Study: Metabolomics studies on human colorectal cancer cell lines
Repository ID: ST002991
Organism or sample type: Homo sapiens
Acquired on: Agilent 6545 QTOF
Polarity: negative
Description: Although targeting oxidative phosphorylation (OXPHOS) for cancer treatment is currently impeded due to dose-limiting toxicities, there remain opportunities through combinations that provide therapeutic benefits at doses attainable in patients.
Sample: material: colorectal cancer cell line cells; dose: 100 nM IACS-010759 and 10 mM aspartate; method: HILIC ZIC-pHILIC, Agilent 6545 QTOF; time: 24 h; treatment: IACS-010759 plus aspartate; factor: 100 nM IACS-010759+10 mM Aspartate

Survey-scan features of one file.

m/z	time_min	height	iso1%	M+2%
233.942	19.50	4.5e3	-	-
234.004	19.52	4.8e3	-	-
175.036	19.52	2.2e3	-	-
313.930	19.53	4.9e3	-	-
132.030	19.53	3.9e3	-	-
100.934	19.53	3.3e3	-	-
259.921	19.53	2.2e3	-	-
239.159	19.53	1.9e3	-	-
155.963	19.54	5.4e3	-	-
313.951	19.54	2.5e3	-	-
603.984	19.54	2.2e3	-	-
146.040	19.54	2.0e3	-	-
120.053	19.56	4.7e3	-	-
197.975	19.56	2.2e3	-	-
85.030	19.56	1.9e3	-	-
310.876	19.58	3.2e3	-	-
234.940	19.59	2.8e3	-	-
283.029	19.59	2.2e3	-	-
174.971	19.60	5.2e3	-	-
257.925	19.60	3.1e3	-	-
416.841	19.60	2.3e3	-	-
205.069	19.60	1.9e3	-	-
221.012	19.61	5.0e3	-	-
201.038	19.61	3.7e3	-	-
78.977	19.61	3.4e3	-	-
201.056	19.61	2.1e3	-	-
234.022	19.62	2.5e3	-	-
394.997	19.62	2.2e3	-	-
241.029	19.62	1.9e3	-	-
156.947	19.63	7.6e3	-	-
611.143	19.63	2.7e3	-	-
242.051	19.63	2.4e3	-	-
120.053	19.64	5.1e3	-	-
101.025	19.64	2.2e3	-	-
215.032	19.64	2.0e3	-	-
117.020	19.65	2.6e3	-	-
190.032	19.65	2.4e3	-	-
352.097	19.67	4.0e3	-	-
141.019	19.67	2.4e3	-	-
137.987	19.67	2.4e3	-	-
417.073	19.68	7.7e3	29	-
560.899	19.68	3.7e3	-	-
139.015	19.68	2.4e3	-	-
161.061	19.69	8.2e3	-	-
61.999	19.69	5.3e3	-	-
87.021	19.69	5.0e3	-	-
417.095	19.69	4.2e3	-	-
125.025	19.69	4.0e3	-	-
156.960	19.69	3.8e3	-	-
359.140	19.69	3.6e3	-	-
188.956	19.69	2.6e3	-	-
244.924	19.69	2.5e3	-	-
147.029	19.69	2.0e3	-	-
239.022	19.70	4.4e3	-	-
146.025	19.70	3.4e3	-	-
138.955	19.70	2.4e3	-	-
125.038	19.70	2.1e3	-	-
359.118	19.71	6.7e3	20	-
99.009	19.71	4.7e3	-	-
239.158	19.71	2.0e3	-	-
336.920	19.71	1.9e3	-	-
205.052	19.72	4.1e3	-	-
221.030	19.72	2.7e3	-	-
239.042	19.72	2.6e3	-	-
99.021	19.72	2.2e3	-	-
181.061	19.73	5.1e3	-	-
205.070	19.76	2.3e3	-	-
353.078	19.76	2.3e3	-	-
244.905	19.78	3.9e3	-	-
302.927	19.79	2.5e3	-	-
116.929	19.80	1.9e3	-	-
430.974	19.80	1.8e3	-	-
194.906	19.81	2.9e3	-	-
78.978	19.81	2.8e3	-	-
234.926	19.84	5.0e3	-	-
293.175	19.84	2.1e3	-	-
165.000	19.87	2.0e3	-	-
156.959	19.88	3.3e3	-	-
223.170	19.88	2.1e3	-	-
444.996	19.88	2.0e3	-	-
603.985	19.90	2.2e3	-	-
366.843	19.91	2.3e3	-	-
214.932	19.91	1.8e3	-	-
242.980	19.93	2.3e3	-	-
294.897	19.93	2.0e3	-	-
394.997	19.95	2.3e3	-	-
120.053	19.96	4.2e3	-	-
194.939	19.96	1.9e3	-	-
257.925	19.97	2.4e3	-	-
326.850	19.98	3.5e3	-	-
204.913	19.99	6.6e3	-	-
204.930	19.99	3.2e3	-	-
234.922	20.02	3.8e3	-	-
352.097	20.04	3.0e3	-	-
234.941	20.05	2.1e3	-	-
331.001	20.05	2.0e3	-	-
482.960	20.06	4.3e3	-	-
260.879	20.08	4.0e3	-	-
281.002	20.08	1.9e3	-	-
154.077	20.11	4.8e3	-	-
417.095	20.11	2.9e3	-	-
448.788	20.12	2.0e3	-	-
120.053	20.14	4.6e3	-	-
339.009	20.17	2.6e3	-	-
444.995	20.17	2.2e3	-	-
276.872	20.17	1.8e3	-	-
234.923	20.20	2.7e3	-	-
90.022	20.20	2.0e3	-	-
337.926	20.23	2.4e3	-	-
231.004	20.23	2.3e3	-	-
338.988	20.24	6.2e3	-	-
174.971	20.24	3.0e3	-	-
71.025	20.24	2.7e3	-	-
382.817	20.26	2.7e3	-	-
78.977	20.27	2.3e3	-	-
281.003	20.30	2.2e3	-	-
156.948	20.31	3.8e3	-	-
560.900	20.31	3.5e3	-	-
342.846	20.31	2.0e3	-	-
257.926	20.32	2.3e3	-	-
92.026	20.32	1.9e3	-	-
71.015	20.33	4.7e3	-	-
96.990	20.34	3.8e3	-	-
339.009	20.34	2.6e3	-	-
395.000	20.37	2.2e3	-	-
138.956	20.38	4.4e3	-	-
417.096	20.39	2.7e3	-	-
156.945	20.41	3.8e3	-	-
358.821	20.41	2.1e3	-	-
245.918	20.42	1.8e3	-	-
342.823	20.44	3.3e3	-	-
444.994	20.47	2.0e3	-	-
339.903	20.50	3.1e3	-	-
160.965	20.52	5.4e3	-	-
464.762	20.52	2.2e3	-	-
236.879	20.53	3.6e3	-	-
72.981	20.53	2.7e3	-	-
234.927	20.55	1.9e3	-	-
258.940	20.56	4.4e3	-	-
116.973	20.57	4.3e3	-	-
398.791	20.57	2.9e3	-	-
204.929	20.58	2.3e3	-	-
138.942	20.59	7.5e3	-	-
398.814	20.60	1.9e3	-	-
129.019	20.61	2.3e3	-	-
374.773	20.61	1.9e3	-	-
581.957	20.61	1.9e3	-	-
120.053	20.62	4.2e3	-	-
358.798	20.65	4.3e3	-	-
480.736	20.65	2.5e3	-	-
85.030	20.65	2.5e3	-	-
242.980	20.65	2.2e3	-	-
238.859	20.65	1.9e3	-	-
236.861	20.66	6.8e3	-	-
496.710	20.66	2.4e3	-	-
204.932	20.68	2.1e3	-	-
116.960	20.69	8.2e3	-	-
276.873	20.69	2.7e3	-	-
220.887	20.74	8.2e3	-	-
220.905	20.74	4.0e3	-	-
414.765	20.74	2.4e3	-	-
352.098	20.74	2.3e3	-	-
560.899	20.75	2.8e3	-	-
191.037	20.76	6.5e3	-	-
111.009	20.76	3.5e3	-	-
174.972	20.76	2.3e3	-	-
394.998	20.77	2.0e3	-	-
154.915	20.78	5.1e3	-	-
204.930	20.79	2.0e3	-	-
292.827	20.82	2.8e3	-	-
302.931	20.84	2.0e3	-	-
302.928	20.85	2.3e3	-	-
337.925	20.85	2.1e3	-	-
417.094	20.86	2.3e3	-	-
89.000	20.86	2.2e3	-	-
231.005	20.89	2.5e3	-	-
342.846	20.95	2.2e3	-	-
276.853	20.97	4.7e3	-	-
603.984	20.99	1.9e3	-	-
156.959	21.04	2.1e3	-	-
120.053	21.05	4.1e3	-	-
238.979	21.06	2.0e3	-	-
78.977	21.06	1.9e3	-	-
422.086	21.09	2.5e3	-	-
255.232	21.12	2.5e3	-	-
144.991	21.13	2.8e3	-	-
562.899	21.13	1.9e3	-	-
144.975	21.17	3.3e3	-	-
417.094	21.18	2.4e3	-	-
72.970	21.20	5.0e3	-	-
342.825	21.22	3.8e3	-	-
239.158	21.22	1.9e3	-	-
281.003	21.24	2.1e3	-	-
352.097	21.26	3.5e3	-	-
1047.903	21.28	2.4e3	-	-
382.817	21.29	2.5e3	-	-
276.873	21.30	2.4e3	-	-
174.971	21.32	3.6e3	-	-
337.926	21.32	2.3e3	-	-
259.920	21.32	2.1e3	-	-
111.002	21.35	2.3e3	-	-
223.170	21.36	2.0e3	-	-
239.160	21.37	1.9e3	-	-
78.978	21.39	2.0e3	-	-
337.906	21.40	4.0e3	-	-
100.986	21.41	2.9e3	-	-
156.946	21.46	4.0e3	-	-
180.989	21.46	2.3e3	-	-
494.993	21.53	2.2e3	-	-
204.931	21.54	2.8e3	-	-
603.986	21.57	2.1e3	-	-
352.097	21.58	3.2e3	-	-
339.902	21.58	2.5e3	-	-
330.979	21.61	3.6e3	-	-
255.233	21.62	2.1e3	-	-
326.850	21.63	2.7e3	-	-
188.981	21.68	8.1e3	-	-
352.097	21.70	3.6e3	-	-
156.960	21.71	3.1e3	-	-
118.918	21.72	2.2e3	-	-
210.989	21.77	2.4e3	-	-
579.026	21.79	5.8e3	-	-
96.990	21.79	4.8e3	-	-
435.082	21.79	2.7e3	-	-
257.924	21.79	2.5e3	-	-
100.946	21.80	2.2e3	-	-
242.961	21.82	4.7e3	-	-
101.000	21.84	1.9e3	-	-
310.922	21.85	2.5e3	-	-
132.937	21.85	1.9e3	-	-
560.898	21.86	2.7e3	-	-
370.868	21.86	1.9e3	-	-
234.922	21.91	4.5e3	-	-
200.952	21.91	1.8e3	-	-
188.998	21.95	3.9e3	-	-
174.971	21.97	5.7e3	-	-
247.447	21.98	1.9e3	-	-
242.980	21.99	2.1e3	-	-
294.896	21.99	1.9e3	-	-
234.941	22.01	2.9e3	-	-
233.020	22.01	2.0e3	-	-
310.922	22.04	2.5e3	-	-
394.997	22.04	2.4e3	-	-
128.035	22.06	2.3e3	-	-
337.926	22.07	2.4e3	-	-
444.996	22.08	2.3e3	-	-
111.002	22.10	1.9e3	-	-
331.001	22.11	1.9e3	-	-
156.960	22.12	4.3e3	-	-
326.030	22.12	2.2e3	-	-
560.899	22.13	2.6e3	-	-
302.927	22.16	2.2e3	-	-
204.930	22.19	2.4e3	-	-
138.020	22.19	2.2e3	-	-
274.881	22.19	1.8e3	-	-
199.954	22.20	2.6e3	-	-
337.926	22.21	2.1e3	-	-
239.158	22.22	2.6e3	-	-
416.088	22.24	3.0e3	-	-
325.183	22.24	2.0e3	-	-
287.971	22.24	1.9e3	-	-
210.990	22.25	2.8e3	-	-
353.078	22.26	3.7e3	-	-
310.876	22.26	2.5e3	-	-
418.099	22.26	2.0e3	-	-
156.948	22.28	6.3e3	-	-
244.905	22.29	3.0e3	-	-
209.976	22.29	1.8e3	-	-
255.233	22.30	2.4e3	-	-
174.971	22.32	6.3e3	-	-
234.942	22.32	3.0e3	-	-
90.022	22.32	1.9e3	-	-
139.013	22.33	2.1e3	-	-
189.036	22.33	2.0e3	-	-
336.920	22.38	2.0e3	-	-
242.979	22.39	2.4e3	-	-
259.921	22.43	2.3e3	-	-
138.986	22.44	6.3e3	-	-
156.960	22.45	4.5e3	-	-
281.003	22.45	2.3e3	-	-
223.170	22.46	2.9e3	-	-
257.924	22.46	2.7e3	-	-
197.975	22.46	2.3e3	-	-
156.947	22.48	7.5e3	-	-
210.972	22.48	4.8e3	-	-
258.940	22.48	4.6e3	-	-
288.969	22.50	6.6e3	-	-
418.098	22.51	2.2e3	-	-
293.911	22.51	2.2e3	-	-
430.972	22.52	2.1e3	-	-
128.022	22.53	3.3e3	-	-
139.000	22.53	3.2e3	-	-
242.980	22.53	2.3e3	-	-
239.156	22.53	2.2e3	-	-
444.995	22.53	2.1e3	-	-
196.921	22.53	2.1e3	-	-
96.990	22.54	5.0e3	-	-
326.034	22.55	2.5e3	-	-
331.001	22.56	2.3e3	-	-
257.930	22.56	2.2e3	-	-
337.925	22.59	2.0e3	-	-
156.959	22.60	4.5e3	-	-
238.996	22.60	2.0e3	-	-
233.039	22.60	1.9e3	-	-
238.127	22.60	1.8e3	-	-
120.053	22.61	4.9e3	-	-
155.962	22.62	6.3e3	-	-
330.979	22.62	3.8e3	-	-
188.052	22.62	2.2e3	-	-
164.999	22.65	2.0e3	-	-
139.001	22.68	3.5e3	-	-
234.941	22.70	3.7e3	-	-
313.952	22.71	3.8e3	-	-
394.996	22.71	2.1e3	-	-
132.923	22.72	3.3e3	-	-
245.917	22.72	2.0e3	-	-
156.946	22.73	8.5e3	-	-
293.175	22.73	2.3e3	-	-
267.159	22.73	2.1e3	-	-
336.918	22.74	2.2e3	-	-
353.101	22.75	1.9e3	-	-
311.901	22.77	2.1e3	-	-
188.956	22.77	2.1e3	-	-
294.899	22.81	3.5e3	-	-
326.036	22.81	2.5e3	-	-
214.932	22.81	2.0e3	-	-
214.914	22.82	3.4e3	-	-
352.097	22.83	6.3e3	-	-
289.950	22.86	2.7e3	-	-
560.899	22.86	2.4e3	-	-
310.876	22.87	2.0e3	-	-
257.926	22.88	2.7e3	-	-
418.099	22.88	2.3e3	-	-
310.922	22.89	3.9e3	-	-
156.960	22.89	3.8e3	-	-
287.973	22.89	1.9e3	-	-
292.911	22.90	8.2e3	-	-
270.939	22.90	2.7e3	-	-
260.919	22.90	1.8e3	-	-
311.168	22.92	2.6e3	-	-
165.018	22.92	2.2e3	-	-
581.957	22.94	2.4e3	-	-
156.946	22.96	8.1e3	-	-
188.939	22.96	3.8e3	-	-
115.934	22.96	3.0e3	-	-
132.938	22.96	1.9e3	-	-
287.953	22.98	3.8e3	-	-
394.998	22.98	2.1e3	-	-
197.958	22.99	4.8e3	-	-
122.983	22.99	2.4e3	-	-
197.975	22.99	2.3e3	-	-
391.907	23.00	3.7e3	-	-
139.003	23.00	2.1e3	-	-
239.159	23.05	2.5e3	-	-
244.905	23.05	2.4e3	-	-
257.931	23.05	2.2e3	-	-
350.864	23.08	1.9e3	-	-
144.061	23.10	1.9e3	-	-
293.175	23.12	2.3e3	-	-
200.952	23.12	1.9e3	-	-
313.930	23.14	8.4e3	-	-
234.923	23.14	7.3e3	-	-
313.951	23.15	4.4e3	-	-
366.926	23.15	3.4e3	-	-
133.014	23.15	3.1e3	-	-
336.920	23.15	2.1e3	-	-
122.968	23.16	5.0e3	-	-
603.986	23.18	2.2e3	-	-
214.932	23.18	2.0e3	-	-
370.868	23.19	2.8e3	-	-
435.106	23.19	2.3e3	-	-
238.997	23.19	2.0e3	-	-
418.076	23.21	4.1e3	-	-
238.979	23.21	3.6e3	-	-
444.996	23.21	1.9e3	-	-
96.990	23.23	4.2e3	-	-
195.923	23.23	2.3e3	-	-
255.233	23.24	2.0e3	-	-
312.900	23.24	1.9e3	-	-
326.032	23.25	2.5e3	-	-
144.045	23.26	3.4e3	-	-
154.077	23.26	2.4e3	-	-
174.971	23.27	7.6e3	-	-
139.015	23.27	2.4e3	-	-
313.951	23.28	4.0e3	-	-
78.978	23.28	2.9e3	-	-
163.988	23.28	2.4e3	-	-
233.942	23.30	4.4e3	-	-
144.992	23.30	2.0e3	-	-
234.941	23.31	3.6e3	-	-
120.053	23.36	4.4e3	-	-
121.030	23.36	1.9e3	-	-
337.925	23.39	2.1e3	-	-
233.924	23.40	8.2e3	-	-
257.926	23.40	2.8e3	-	-
418.099	23.40	1.9e3	-	-
326.030	23.41	2.5e3	-	-
156.947	23.43	8.0e3	-	-
189.033	23.43	2.5e3	-	-
139.000	23.44	2.6e3	-	-
